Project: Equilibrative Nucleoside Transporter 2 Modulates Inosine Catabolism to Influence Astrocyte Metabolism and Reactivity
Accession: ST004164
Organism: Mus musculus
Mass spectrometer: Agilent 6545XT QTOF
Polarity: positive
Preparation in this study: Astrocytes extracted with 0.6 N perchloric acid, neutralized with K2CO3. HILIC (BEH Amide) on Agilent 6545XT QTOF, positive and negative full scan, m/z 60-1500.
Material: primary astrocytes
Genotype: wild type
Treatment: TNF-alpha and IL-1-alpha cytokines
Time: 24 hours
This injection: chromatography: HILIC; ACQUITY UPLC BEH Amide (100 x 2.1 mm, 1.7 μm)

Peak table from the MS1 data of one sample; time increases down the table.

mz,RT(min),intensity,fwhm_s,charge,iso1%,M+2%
124.086,11.99,2.6e2,4,-,-,-
139.094,11.99,2.4e2,4,-,-,-
200.094,12.03,3.2e2,5,-,-,-
438.099,12.04,3.4e2,5,-,-,-
83.049,12.04,3.3e2,6,-,-,-
112.095,12.04,2.8e2,7,-,-,-
74.096,12.04,2.7e2,4,-,-,-
250.986,12.05,5.6e2,99,-,-,-
137.096,12.06,4.2e2,7,-,-,-
329.156,12.06,2.3e2,2,-,-,-
122.096,12.07,3.5e2,3,-,-,-
100.076,12.07,2.9e2,3,-,-,-
55.054,12.10,4.4e2,27,-,-,-
393.285,12.10,3.1e2,14,-,-,-
129.102,12.11,4.0e2,21,-,-,-
123.116,12.14,3.8e2,11,-,-,-
463.315,12.14,2.7e2,5,-,-,-
237.194,12.15,4.6e2,23,-,-,-
78.984,12.15,3.4e2,5,-,-,-
200.094,12.15,2.9e2,3,-,-,-
152.070,12.16,3.3e2,2,-,-,-
438.099,12.17,2.9e2,5,-,-,-
329.156,12.17,2.6e2,4,-,-,-
112.095,12.18,2.8e2,3,-,-,-
85.065,12.18,2.8e2,10,-,-,-
132.076,12.19,3.7e2,11,-,-,-
122.096,12.19,3.7e2,13,-,-,-
117.110,12.21,3.1e2,3,-,-,-
329.157,12.23,2.5e2,6,-,-,-
288.288,12.24,3.2e2,5,-,-,-
111.080,12.24,5.4e2,4,-,-,-
119.086,12.24,4.3e2,11,-,-,-
83.049,12.24,3.7e2,11,-,-,-
139.050,12.25,6.1e2,123,-,-,-
449.358,12.25,3.2e2,17,-,-,-
345.129,12.26,3.8e2,5,-,-,-
619.179,12.27,3.7e2,62,-,-,-
125.095,12.28,3.2e2,4,-,-,-
425.361,12.29,3.9e2,45,-,-,-
124.077,12.31,4.5e2,5,-,-,-
83.085,12.31,3.2e2,5,-,-,-
125.060,12.33,3.7e2,10,-,-,-
124.086,12.34,3.1e2,14,-,-,-
211.133,12.36,3.6e2,3,-,-,-
117.110,12.38,2.6e2,5,-,-,-
429.238,12.39,3.1e2,6,-,-,-
132.076,12.40,3.8e2,3,-,-,-
139.075,12.41,5.6e2,55,-,-,-
288.288,12.41,3.7e2,18,-,-,-
139.094,12.41,2.9e2,4,-,-,-
122.096,12.42,4.6e2,5,-,-,-
82.914,12.43,3.2e2,8,-,-,-
437.302,12.43,2.7e2,5,-,-,-
125.096,12.44,3.9e2,13,-,-,-
463.316,12.44,3.8e2,39,-,-,-
111.044,12.44,3.6e2,37,-,-,-
97.065,12.46,1.4e3,165,-,-,-
157.169,12.46,2.7e2,3,-,-,-
181.123,12.47,4.6e2,38,-,-,-
449.358,12.48,3.6e2,55,-,-,-
429.239,12.48,2.8e2,4,-,-,-
108.044,12.49,4.6e2,110,-,-,-
123.055,12.49,3.6e2,8,-,-,-
132.076,12.49,3.0e2,13,-,-,-
179.106,12.49,3.3e2,3,-,-,-
115.076,12.51,6.9e2,108,-,-,-
193.120,12.51,3.2e2,5,-,-,-
165.090,12.51,2.6e2,4,-,-,-
153.091,12.52,4.6e2,173,-,-,-
85.084,12.54,3.3e2,7,-,-,-
99.044,12.55,7.1e2,96,-,-,-
399.346,12.55,5.6e2,143,-,-,-
55.054,12.55,4.6e2,11,-,-,-
112.095,12.55,3.3e2,4,-,-,-
619.179,12.55,3.1e2,12,-,-,-
113.045,12.56,3.1e2,6,-,-,-
437.302,12.56,2.9e2,5,-,-,-
136.062,12.57,5.1e2,90,-,-,-
429.238,12.57,2.7e2,3,-,-,-
101.060,12.58,8.0e2,36,-,-,-
195.138,12.58,4.5e2,109,-,-,-
107.086,12.59,5.0e2,91,-,-,-
119.086,12.59,3.9e2,61,-,-,-
157.169,12.59,3.3e2,3,-,-,-
185.117,12.60,3.0e2,15,-,-,-
113.060,12.61,6.7e2,110,-,-,-
179.106,12.61,2.6e2,5,-,-,-
121.101,12.62,6.5e2,77,-,-,-
83.050,12.62,3.8e2,11,-,-,-
74.096,12.63,2.9e2,3,-,-,-
124.076,12.64,4.3e2,6,-,-,-
155.107,12.64,3.5e2,25,-,-,-
345.129,12.65,4.4e2,58,-,-,-
157.086,12.65,3.3e2,20,-,-,-
96.080,12.65,2.8e2,9,-,-,-
118.122,12.65,2.6e2,3,-,-,-
165.090,12.66,3.7e2,5,-,-,-
329.156,12.66,2.9e2,20,-,-,-
213.992,12.66,2.7e2,5,-,-,-
214.179,12.68,3.2e2,5,-,-,-
183.101,12.69,5.0e2,104,-,-,-
239.127,12.69,3.1e2,5,-,-,-
429.238,12.69,3.7e2,8,-,-,-
241.002,12.70,7.2e2,84,-,-,-
157.169,12.70,3.1e2,4,-,-,-
137.096,12.71,5.1e2,40,-,-,-
125.095,12.71,3.6e2,5,-,-,-
85.084,12.71,2.7e2,3,-,-,-
123.054,12.72,3.8e2,8,-,-,-
266.864,12.72,3.1e2,4,-,-,-
152.070,12.73,3.5e2,6,-,-,-
82.065,12.73,3.2e2,5,-,-,-
156.138,12.74,8.1e2,86,-,-,-
169.085,12.74,6.0e2,107,-,-,-
391.283,12.75,4.7e2,108,-,-,-
139.094,12.75,4.0e2,18,-,-,-
155.069,12.76,4.8e2,140,-,-,-
85.065,12.76,3.3e2,4,-,-,-
251.981,12.77,6.0e2,70,-,-,-
265.002,12.78,3.8e2,52,-,-,-
109.101,12.79,6.4e2,74,-,-,-
110.096,12.79,3.7e2,12,-,-,-
427.376,12.80,5.3e2,140,-,-,-
122.096,12.81,4.1e2,20,-,-,-
96.080,12.81,3.0e2,11,-,-,-
85.065,12.83,3.1e2,2,-,-,-
329.156,12.83,2.7e2,2,-,-,-
169.133,12.83,3.1e2,5,-,-,-
95.086,12.84,8.5e2,132,-,-,-
288.288,12.84,4.2e2,5,-,-,-
157.086,12.84,3.4e2,28,-,-,-
436.111,12.84,3.2e2,21,-,-,-
213.992,12.84,2.5e2,5,-,-,-
393.285,12.85,4.3e2,113,-,-,-
250.891,12.87,3.4e2,11,-,-,-
142.122,12.88,5.0e2,87,-,-,-
109.064,12.88,4.7e2,18,-,-,-
83.049,12.88,4.4e2,8,-,-,-
102.127,12.88,2.6e2,4,-,-,-
112.095,12.91,4.0e2,37,-,-,-
304.898,12.91,3.7e2,13,-,-,-
123.116,12.92,4.2e2,42,-,-,-
113.045,12.92,3.8e2,7,-,-,-
155.107,12.92,3.2e2,3,-,-,-
85.065,12.93,4.1e2,18,-,-,-
429.240,12.93,2.7e2,4,-,-,-
93.070,12.94,4.8e2,59,-,-,-
239.211,12.95,2.5e2,2,-,-,-
91.054,12.96,5.4e2,162,-,-,-
55.054,12.96,3.8e2,29,-,-,-
185.117,12.96,2.4e2,3,-,-,-
141.091,12.97,4.5e2,95,-,-,-
125.096,12.97,3.5e2,5,-,-,-
118.122,12.98,3.5e2,3,-,-,-
100.082,12.98,3.2e2,10,-,-,-
437.301,12.98,2.5e2,6,-,-,-
81.070,12.98,8.0e2,75,-,-,-
128.070,12.98,2.9e2,17,-,-,-
79.054,13.00,4.5e2,60,-,-,-
288.288,13.00,3.3e2,10,-,-,-
167.107,13.01,9.4e2,124,-,-,-
124.086,13.01,4.7e2,105,-,-,-
222.112,13.02,3.2e2,3,-,-,-
253.227,13.03,4.0e2,72,-,-,-
122.096,13.03,4.6e2,67,-,-,-
96.080,13.03,3.2e2,10,-,-,-
118.122,13.03,3.1e2,3,-,-,-
108.080,13.06,2.9e2,3,-,-,-
237.195,13.07,5.6e2,156,-,-,-
111.044,13.07,3.4e2,4,-,-,-
211.133,13.08,3.6e2,11,-,-,-
105.953,13.08,4.2e2,106,-,-,-
214.179,13.08,4.0e2,36,-,-,-
222.113,13.08,3.5e2,5,-,-,-
196.169,13.09,1.2e3,99,-,-,-
137.097,13.10,4.0e2,6,-,-,-
82.065,13.11,4.1e2,71,-,-,-
83.050,13.11,3.6e2,6,-,-,-
176.875,13.11,2.9e2,14,-,-,-
429.238,13.12,3.0e2,14,-,-,-
123.116,13.13,3.9e2,38,-,-,-
152.070,13.15,3.8e2,22,-,-,-
155.107,13.15,3.2e2,12,-,-,-
463.316,13.16,3.1e2,6,-,-,-
127.074,13.18,5.0e2,135,-,-,-
143.117,13.19,3.1e2,7,-,-,-
95.060,13.20,2.7e2,4,-,-,-
79.054,13.21,4.4e2,26,-,-,-
96.080,13.22,3.8e2,6,-,-,-
82.914,13.23,3.1e2,14,-,-,-
103.086,13.24,8.7e2,128,-,-,-
198.196,13.25,3.1e2,10,-,-,-
86.060,13.26,1.1e3,200,-,-,-
137.097,13.26,4.7e2,9,-,-,-
202.105,13.26,3.0e2,10,-,-,-
222.113,13.28,3.2e2,7,-,-,-
157.086,13.28,3.6e2,18,-,-,-
85.065,13.29,3.5e2,5,-,-,-
437.301,13.29,3.1e2,3,-,-,-
111.044,13.30,3.4e2,7,-,-,-
